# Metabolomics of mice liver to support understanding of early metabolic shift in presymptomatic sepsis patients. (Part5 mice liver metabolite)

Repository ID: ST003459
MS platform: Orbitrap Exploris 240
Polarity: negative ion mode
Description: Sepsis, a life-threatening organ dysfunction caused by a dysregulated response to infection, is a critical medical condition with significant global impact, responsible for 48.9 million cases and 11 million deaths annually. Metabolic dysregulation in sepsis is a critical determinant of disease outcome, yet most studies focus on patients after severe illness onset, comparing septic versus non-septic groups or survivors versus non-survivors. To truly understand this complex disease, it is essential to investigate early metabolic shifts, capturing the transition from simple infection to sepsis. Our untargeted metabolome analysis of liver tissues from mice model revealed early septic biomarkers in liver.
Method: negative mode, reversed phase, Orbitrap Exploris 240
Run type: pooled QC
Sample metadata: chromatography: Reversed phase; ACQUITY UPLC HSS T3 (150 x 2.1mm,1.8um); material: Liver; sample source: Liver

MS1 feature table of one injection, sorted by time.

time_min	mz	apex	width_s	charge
9.58	661.384	9.2e4	3	-
9.59	221.843	4.1e4	26	-
9.60	219.951	1.1e5	18	-
9.62	705.410	6.0e4	4	-
9.62	191.932	5.7e4	55	-
9.62	260.917	4.4e4	95	-
9.63	327.831	5.5e4	25	-
9.63	393.894	5.1e4	256	-
9.63	160.893	4.3e4	58	-
9.65	123.902	2.4e5	81	-
9.65	162.934	4.0e4	11	-
9.66	318.872	4.8e4	15	-
9.67	271.874	4.7e4	41	-
9.69	210.867	6.5e4	36	-
9.69	206.855	5.2e4	87	-
9.69	539.825	4.6e4	12	-
9.69	178.904	4.1e4	14	-
9.70	462.878	7.6e4	12	-
9.70	297.925	3.9e4	13	-
9.71	149.004	4.3e4	16	-
9.72	212.911	1.6e5	3	-
9.72	338.874	1.6e5	3	-
9.72	183.856	1.2e5	6	-
9.72	142.929	4.6e4	17	-
9.72	262.858	4.5e4	22	-
9.72	342.825	4.3e4	13	-
9.72	437.814	4.2e4	9	-
9.72	104.929	4.1e4	39	-
9.72	597.791	4.0e4	10	-
9.74	285.853	4.7e4	34	-
9.75	251.938	4.3e4	33	-
9.76	171.879	4.4e4	38	-
9.77	309.857	4.8e4	69	-
9.77	131.944	4.3e4	43	-
9.78	203.074	4.0e4	32	-
9.78	327.906	4.0e4	10	-
9.80	127.942	4.4e4	25	-
9.80	669.750	4.0e4	68	-
9.81	464.164	3.9e4	9	-
9.82	489.826	5.2e4	20	-
9.82	124.891	4.0e4	19	-
9.82	417.848	4.0e4	24	-
9.83	738.767	4.2e4	18	-
9.84	141.936	4.0e4	13	-
9.85	308.864	4.1e4	32	-
9.85	353.212	4.0e4	3	-
9.86	657.749	5.1e4	26	-
9.86	216.870	4.1e4	28	-
9.88	102.934	7.5e4	10	-
9.89	793.691	4.5e4	26	-
9.89	324.908	3.9e4	14	-
9.92	263.866	4.5e4	32	-
9.93	223.901	1.2e5	23	-
9.93	183.856	9.8e4	3	-
9.93	212.921	5.5e4	42	-
9.94	134.895	1.0e5	3	-
9.94	201.866	5.0e4	6	-
9.95	527.808	4.0e4	14	-
9.97	612.331	2.1e5	4	1
9.97	102.934	7.7e4	7	-
9.98	596.010	1.6e5	4	-
9.98	478.777	5.1e4	145	-
9.98	672.780	4.4e4	48	-
9.99	606.039	3.0e5	4	1
9.99	597.011	1.1e5	3	-
9.99	598.007	9.6e4	3	-
9.99	166.994	4.3e4	20	-
10.00	557.871	4.7e4	37	-
10.01	588.331	2.6e5	4	1
10.01	475.175	5.4e4	7	-
10.01	199.887	4.9e4	155	-
10.01	485.131	4.8e4	7	-
10.03	407.188	1.6e5	5	-
10.03	342.854	4.7e4	118	-
10.04	424.178	5.2e4	4	-
10.04	632.319	5.1e4	5	-
10.05	341.076	8.8e4	3	-
10.05	191.932	6.3e4	12	-
10.05	390.098	6.2e4	4	-
10.05	299.096	4.7e4	3	-
10.06	500.279	7.8e4	3	-
10.06	318.070	5.2e4	3	-
10.06	380.069	4.9e4	3	-
10.06	187.889	4.4e4	49	-
10.06	624.756	4.1e4	4	-
10.06	84.991	4.1e4	7	-
10.07	149.004	4.1e4	45	-
10.08	223.901	1.0e5	7	-
10.09	102.934	9.7e4	4	-
10.09	136.984	4.3e4	41	-
10.10	579.810	3.9e4	6	-
10.12	175.962	6.6e4	5	-
10.12	209.919	3.9e4	18	-
10.15	463.890	4.3e4	64	-
10.15	218.868	3.9e4	14	-
10.16	266.896	3.9e4	18	-
10.17	102.934	8.0e4	9	-
10.19	223.901	1.5e5	7	-
10.19	451.808	4.9e4	37	-
10.19	250.884	4.6e4	5	-
10.19	285.853	4.3e4	45	-
10.21	357.922	4.8e4	78	-
10.21	176.949	4.6e4	44	-
10.21	224.909	4.5e4	48	-
10.22	349.867	5.7e4	5	-
10.22	305.870	4.5e4	85	-
10.25	302.874	4.3e4	34	-
10.27	223.901	1.5e5	9	-
10.27	241.914	9.2e4	3	-
10.27	183.856	8.9e4	5	-
10.27	83.931	5.6e4	11	-
10.27	171.947	5.0e4	41	-
10.27	271.874	4.8e4	156	-
10.27	297.925	4.1e4	68	-
10.27	624.755	4.0e4	16	-
10.27	147.942	4.0e4	13	-
10.28	121.905	1.1e5	3	-
10.28	288.937	5.0e4	62	-
10.28	384.874	4.3e4	20	-
10.30	619.767	4.9e4	53	-
10.30	604.792	4.8e4	5	-
10.30	657.749	4.8e4	122	-
10.30	507.876	4.5e4	50	-
10.30	299.259	4.4e4	7	-
10.31	257.920	4.6e4	33	-
10.31	669.749	4.4e4	51	-
10.31	690.749	4.0e4	7	-
10.31	318.798	3.9e4	6	-
10.32	219.951	1.3e5	44	-
10.32	350.858	4.7e4	5	-
10.32	500.784	4.1e4	17	-
10.33	324.835	5.8e4	103	-
10.34	462.878	8.5e4	26	-
10.34	390.872	4.3e4	43	-
10.35	219.952	1.2e5	7	-
10.38	294.880	4.4e4	160	-
10.38	155.897	4.2e4	39	-
10.42	87.925	4.3e4	41	-
10.43	141.936	4.6e4	27	-
10.45	425.258	2.3e5	5	1
10.45	146.884	4.6e4	150	-
10.47	102.934	9.9e4	12	-
10.49	738.767	4.9e4	25	-
10.49	201.867	4.1e4	8	-
10.50	204.018	5.0e4	99	-
10.53	518.831	4.3e4	23	-
10.53	250.884	4.1e4	40	-
10.53	426.829	3.9e4	20	-
10.54	582.881	3.9e4	36	-
10.55	98.939	1.9e5	3	-
10.55	86.947	6.1e4	10	-
10.55	270.971	4.4e4	111	-
10.55	165.894	4.1e4	14	-
10.57	349.903	4.9e4	30	-
10.58	469.284	1.5e5	5	1
10.58	175.962	5.6e4	12	-
10.60	312.836	4.9e4	7	-
10.60	597.789	4.3e4	8	-
10.61	241.914	7.3e4	17	-
10.61	793.690	4.0e4	18	-
10.62	233.890	4.5e4	87	-
10.62	290.890	4.2e4	36	-
10.63	102.934	8.1e4	13	-
10.65	98.939	2.8e5	3	-
10.65	99.926	2.6e5	3	-
10.65	145.924	1.8e5	3	-
10.65	102.932	1.5e5	5	-
10.65	219.951	1.4e5	8	-
10.65	83.931	1.0e5	3	-
10.65	259.872	7.1e4	7	-
10.66	463.890	4.1e4	22	-
10.66	221.843	4.0e4	7	-
10.67	598.854	5.4e4	127	-
10.67	289.895	4.1e4	45	-
10.67	288.936	4.1e4	45	-
10.68	544.818	4.0e4	22	-
10.71	212.911	1.9e5	3	-
10.71	134.895	1.6e5	3	-
10.71	183.856	1.3e5	3	-
10.71	556.816	8.7e4	3	-
10.71	201.867	5.1e4	4	-
10.71	451.808	5.0e4	27	-
10.71	390.872	4.4e4	32	-
10.71	174.952	4.1e4	248	-
10.71	482.811	3.9e4	15	-
10.72	219.950	1.2e5	6	-
10.72	513.311	9.8e4	5	-
10.72	384.874	4.7e4	18	-
10.74	738.767	4.8e4	61	-
10.75	238.858	4.2e4	8	-
10.75	672.780	4.0e4	31	-
10.78	121.923	5.0e4	255	-
10.79	321.211	8.6e4	5	-
10.80	183.856	2.1e5	3	-
10.80	338.874	2.0e5	3	-
10.80	219.951	1.6e5	14	-
10.80	223.901	1.4e5	37	-
10.80	406.862	1.2e5	3	-
10.80	515.823	1.2e5	8	-
10.80	350.858	1.1e5	3	-
